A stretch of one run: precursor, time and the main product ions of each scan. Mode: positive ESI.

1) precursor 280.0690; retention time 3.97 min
[201.0461, 1.000]
[164.0711, 0.812]
[234.1114, 0.779]
[206.1167, 0.618]
[262.1110, 0.594]
[138.0903, 0.419]
[180.1005, 0.356]
[166.0850, 0.264]
[125.0246, 0.252]
[191.1018, 0.242]

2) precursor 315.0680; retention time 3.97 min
[273.0973, 1.000]
[255.0877, 0.759]
[256.0863, 0.391]
[299.0785, 0.383]
[235.0224, 0.368]
[227.1087, 0.280]
[298.0385, 0.245]
[299.0986, 0.245]
[297.0858, 0.231]
[170.0709, 0.221]

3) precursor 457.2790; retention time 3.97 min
[440.1338, 1.000]
[248.0919, 0.777]
[207.0644, 0.318]
[441.1347, 0.277]
[209.0444, 0.200]
[234.0747, 0.089]
[442.1424, 0.087]
[249.0967, 0.081]
[425.1063, 0.064]
[393.1660, 0.062]

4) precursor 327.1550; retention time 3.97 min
[309.0743, 1.000]
[310.0774, 0.966]
[200.0726, 0.920]
[311.0931, 0.535]
[216.0989, 0.389]
[281.0826, 0.370]
[309.1810, 0.333]
[312.1180, 0.300]
[310.1823, 0.292]
[294.0900, 0.260]

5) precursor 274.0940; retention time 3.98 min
[233.0448, 1.000]
[255.0655, 0.895]
[256.0652, 0.202]
[261.1272, 0.133]
[246.1192, 0.121]
[235.0548, 0.109]
[214.1207, 0.109]
[259.1318, 0.104]
[259.0309, 0.103]
[234.0551, 0.097]

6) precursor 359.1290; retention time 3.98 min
[303.1273, 1.000]
[202.0853, 0.688]
[359.1240, 0.643]
[160.0748, 0.608]
[345.2048, 0.539]
[344.2067, 0.338]
[318.0929, 0.323]
[314.0705, 0.315]
[301.2021, 0.311]
[344.0781, 0.300]

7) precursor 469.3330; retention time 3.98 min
[469.3375, 1.000]
[169.1332, 0.679]
[356.2523, 0.671]
[197.1280, 0.647]
[211.1451, 0.591]
[183.1511, 0.567]
[70.0662, 0.476]
[160.1317, 0.455]
[86.0965, 0.413]
[136.0772, 0.224]

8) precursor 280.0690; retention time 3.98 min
[201.0468, 1.000]
[280.0706, 0.672]
[165.0983, 0.189]
[228.0881, 0.171]
[263.0714, 0.162]
[251.0776, 0.156]
[193.0995, 0.152]
[254.0849, 0.138]
[265.1624, 0.137]
[202.0475, 0.136]

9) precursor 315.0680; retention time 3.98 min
[299.0921, 1.000]
[257.0759, 0.247]
[299.0694, 0.244]
[297.0862, 0.227]
[296.0932, 0.224]
[297.1558, 0.219]
[301.0689, 0.209]
[288.0807, 0.199]
[256.1223, 0.176]
[297.1128, 0.173]

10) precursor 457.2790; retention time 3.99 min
[394.1659, 1.000]
[248.0925, 0.734]
[366.1688, 0.626]
[440.1732, 0.547]
[412.1750, 0.541]
[440.1265, 0.535]
[441.1338, 0.374]
[207.0673, 0.260]
[441.1787, 0.219]
[393.1596, 0.215]

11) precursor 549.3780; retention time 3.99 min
[86.0962, 1.000]
[199.1806, 0.825]
[210.1120, 0.748]
[193.0863, 0.471]
[136.0769, 0.316]
[87.0995, 0.227]
[361.0959, 0.217]
[323.1931, 0.209]
[532.2639, 0.206]
[110.0724, 0.192]

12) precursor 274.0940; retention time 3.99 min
[227.0706, 1.000]
[233.0433, 0.965]
[248.1661, 0.361]
[234.0653, 0.286]
[188.0744, 0.221]
[259.1382, 0.202]
[257.0422, 0.200]
[232.0556, 0.178]
[231.0282, 0.173]
[255.0656, 0.173]

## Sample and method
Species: Lecanicillium psalliotae
Mass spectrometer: Xevo TQ MS
Medium: oats
Strain: H35
Data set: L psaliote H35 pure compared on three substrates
